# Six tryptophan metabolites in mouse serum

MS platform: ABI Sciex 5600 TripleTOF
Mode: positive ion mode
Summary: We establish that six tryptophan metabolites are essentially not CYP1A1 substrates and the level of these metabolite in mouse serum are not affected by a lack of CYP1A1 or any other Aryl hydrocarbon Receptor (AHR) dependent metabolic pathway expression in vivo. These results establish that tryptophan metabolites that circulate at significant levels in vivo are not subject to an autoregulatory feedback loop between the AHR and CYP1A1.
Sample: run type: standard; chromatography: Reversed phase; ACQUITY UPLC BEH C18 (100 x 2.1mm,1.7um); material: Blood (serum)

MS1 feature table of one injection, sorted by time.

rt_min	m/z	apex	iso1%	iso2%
16.59	404.2816	1.3e3	-	-
16.59	858.5028	1.2e3	-	-
16.63	898.4641	1.3e3	-	-
16.63	126.9601	1.2e3	-	-
16.67	412.7745	1.4e3	-	-
16.67	420.7607	1.3e3	54	-
16.67	143.9584	1.1e3	-	-
16.71	718.5705	1.3e3	-	-
16.71	420.7491	1.0e3	-	-
16.75	876.5824	1.2e3	-	-
16.79	872.5662	1.3e3	-	-
16.79	338.1732	1.2e3	-	-
16.83	906.4938	9.3e2	-	-
16.87	182.9628	1.1e3	-	-
16.91	799.0349	8.9e2	-	-
16.91	882.4891	7.3e2	-	-
16.95	822.0318	1.3e3	-	-
16.95	899.4947	1.2e3	-	-
16.99	838.5647	1.3e3	-	-
17.03	570.4570	1.3e3	-	-
17.03	810.0300	1.2e3	-	-
17.03	355.2824	1.2e3	-	-
17.03	480.3358	1.2e3	-	-
17.03	430.2541	9.3e2	-	-
17.03	820.5442	7.5e2	-	-
17.07	795.0570	1.1e3	-	-
17.07	445.7568	6.3e2	-	-
17.11	850.5432	1.3e3	-	-
17.11	800.5436	9.5e2	-	-
17.11	874.0178	8.6e2	-	-
17.11	506.3570	8.0e2	-	-
17.15	755.5401	1.2e3	-	-
17.15	386.1716	1.1e3	-	-
17.15	662.4365	1.0e3	-	-
17.23	817.5937	1.1e3	-	-
17.27	756.1862	1.4e3	-	-
17.27	803.0460	1.4e3	-	-
17.27	309.1277	1.2e3	-	-
17.27	421.7584	1.1e3	-	-
17.27	84.9942	5.9e2	-	-
17.31	928.4792	1.1e3	-	-
17.35	907.5795	1.2e3	-	-
17.35	861.4862	9.4e2	-	-
17.35	371.2534	9.2e2	-	-
17.38	409.7505	1.3e3	-	-
17.38	860.6094	3.9e2	-	-
17.46	387.5582	5.7e2	-	-
17.50	876.5941	1.3e3	-	-
17.50	406.2496	1.3e3	-	-
17.54	788.0572	1.2e3	-	-
17.54	85.9403	9.3e2	-	-
17.58	99.9666	3.6e2	-	-
17.62	108.0813	9.9e2	-	-
17.66	97.9984	3.6e2	-	-
17.70	795.5366	1.3e3	-	-
17.74	385.3194	5.7e2	-	-
17.78	469.3621	7.1e2	-	-
17.78	772.5100	6.1e2	-	-
17.82	383.9563	5.7e2	-	-
17.86	849.5858	1.3e3	-	-
17.86	387.2817	6.5e2	-	-
17.90	480.3319	1.2e3	-	-
17.90	108.0800	7.2e2	-	-
17.90	99.9686	6.6e2	-	-
17.90	61.0402	3.4e2	-	-
17.94	492.3424	9.7e2	-	-
18.02	707.5925	1.2e3	-	-
18.02	758.1396	1.0e3	-	-
18.02	431.3822	9.1e2	-	-
18.06	145.9556	8.8e2	-	-
18.10	768.5442	1.2e3	-	-
18.14	784.6702	1.1e3	-	-
18.18	651.4541	1.1e3	-	-
18.18	389.9885	4.3e2	-	-
18.18	53.0175	4.3e2	-	-
18.18	136.1132	3.4e2	-	-
18.22	228.1957	8.8e2	-	-
18.22	184.9866	4.0e2	-	-
18.30	840.5725	1.3e3	-	-
18.30	810.6552	1.2e3	-	-
18.30	100.9556	6.2e2	-	-
18.33	369.3491	1.3e3	-	-
18.33	780.0808	1.2e3	-	-
18.33	448.3887	9.3e2	-	-
18.33	766.5136	6.1e2	-	-
18.37	853.6059	1.1e3	-	-
18.41	820.5247	1.3e3	-	-
18.45	353.2987	1.2e3	-	-
18.53	769.5979	1.3e3	-	-
18.61	821.0177	1.0e3	-	-
18.61	126.9588	9.5e2	-	-
18.61	69.9930	6.1e2	-	-
18.61	738.5161	5.9e2	-	-
18.65	389.2546	1.3e3	-	-
18.65	85.9407	8.1e2	-	-
18.65	122.9652	6.5e2	-	-
18.69	497.4237	1.3e3	-	-
18.73	496.4158	1.2e3	-	-
18.73	767.5265	8.1e2	-	-
18.77	420.7507	1.0e3	-	-
18.77	387.8289	7.2e2	62	-
18.81	309.1301	1.2e3	-	-
18.85	420.2499	9.0e2	-	-
18.89	108.0816	1.0e3	-	-
18.89	400.7619	8.8e2	-	-
18.97	406.2502	1.2e3	-	-
18.97	145.9562	7.1e2	-	-
19.01	469.3659	8.7e2	-	-
19.01	389.7077	8.6e2	-	-
19.01	60.0444	6.8e2	-	-
19.01	387.8820	4.3e2	-	-
19.01	53.0142	4.3e2	-	-
19.09	859.4962	8.6e2	-	-
19.09	387.5480	3.6e2	-	-
19.13	409.2478	1.1e3	-	-
19.13	397.1836	1.1e3	-	-
19.13	90.5075	9.5e2	-	-
19.13	496.3421	8.8e2	-	-
19.13	128.9581	7.8e2	-	-
19.17	99.9695	5.9e2	-	-
19.17	485.2311	5.0e2	-	-
19.17	257.1366	4.3e2	-	-
19.21	840.5082	1.3e3	-	-
19.21	389.2552	8.0e2	-	-
19.21	432.7575	6.5e2	-	-
19.21	335.1661	6.3e2	-	-
19.21	263.2360	5.8e2	-	-
19.25	839.5111	1.0e3	-	-
19.25	845.5293	8.4e2	-	-
19.25	858.4972	7.4e2	-	-
19.25	419.2501	4.8e2	-	-
19.25	415.7520	3.9e2	-	-
19.25	173.0784	3.5e2	-	-
19.25	97.9992	2.5e2	-	-
19.29	575.5039	6.8e2	-	-
19.29	408.7470	6.2e2	-	-
19.29	413.2618	4.5e2	-	-
19.29	301.1628	2.6e2	-	-
19.29	105.9539	1.9e2	-	-
19.32	418.7518	5.3e2	-	-
19.32	241.1057	2.8e2	-	-
19.32	225.9117	2.7e2	-	-
19.32	61.0394	2.4e2	-	-
19.36	213.1101	7.8e2	-	-
19.36	595.2579	3.9e2	-	-
19.36	393.2133	3.0e2	-	-
19.36	489.3030	2.3e2	-	-
19.40	367.3366	1.1e3	38	-
19.40	425.7666	4.9e2	-	-
19.40	313.8142	4.8e2	-	-
19.40	486.2792	4.0e2	-	-
19.44	126.9677	9.7e2	-	-
19.44	359.2041	2.6e2	-	-
19.44	350.7814	2.6e2	-	-
19.44	285.8278	2.6e2	-	-
19.44	55.0101	2.1e2	-	-
19.48	172.9565	9.2e2	-	-
19.48	286.8324	4.9e2	-	-
19.48	253.9088	4.1e2	-	-
19.48	346.7870	3.2e2	-	-
19.48	283.8281	2.9e2	-	-
19.48	184.8865	2.4e2	-	-
19.52	213.8891	1.1e3	22	-
19.52	358.8138	9.6e2	-	-
19.52	239.8899	7.5e2	-	-
19.52	370.8367	6.7e2	-	-
19.52	274.8580	5.6e2	-	-
19.52	284.8344	5.2e2	-	-
19.52	212.8814	4.7e2	-	-
19.52	282.9110	4.0e2	-	-
19.52	465.7123	3.2e2	-	-
19.52	330.8167	2.9e2	-	-
19.52	360.8131	2.8e2	-	-
19.52	165.9829	2.5e2	-	-
19.52	286.8823	2.3e2	-	-
19.56	358.8118	1.0e3	-	-
19.56	420.7894	6.9e2	40	-
19.56	172.9769	6.8e2	-	-
19.56	270.8872	4.3e2	-	-
19.56	387.8153	4.1e2	-	-
19.56	382.7890	3.9e2	-	-
19.56	923.4255	3.8e2	-	-
19.56	229.8608	2.7e2	-	-
19.56	463.7156	2.5e2	-	-
19.56	132.9629	2.1e2	-	-
19.60	77.9986	1.3e3	-	-
19.60	90.4893	7.4e2	-	-
19.60	434.7139	5.9e2	-	-
19.60	76.4863	4.8e2	-	-
19.60	508.7155	4.4e2	-	-
19.60	537.7157	3.0e2	-	-
19.60	355.7585	2.7e2	-	-
19.60	228.8642	2.2e2	-	-
19.60	250.8570	2.1e2	-	-
19.64	83.4975	6.3e2	-	-
19.64	104.9581	5.2e2	-	-
19.64	492.8166	5.1e2	-	-
19.64	69.4943	5.0e2	-	-
19.64	81.9991	3.9e2	-	-
19.64	245.8629	3.9e2	-	-
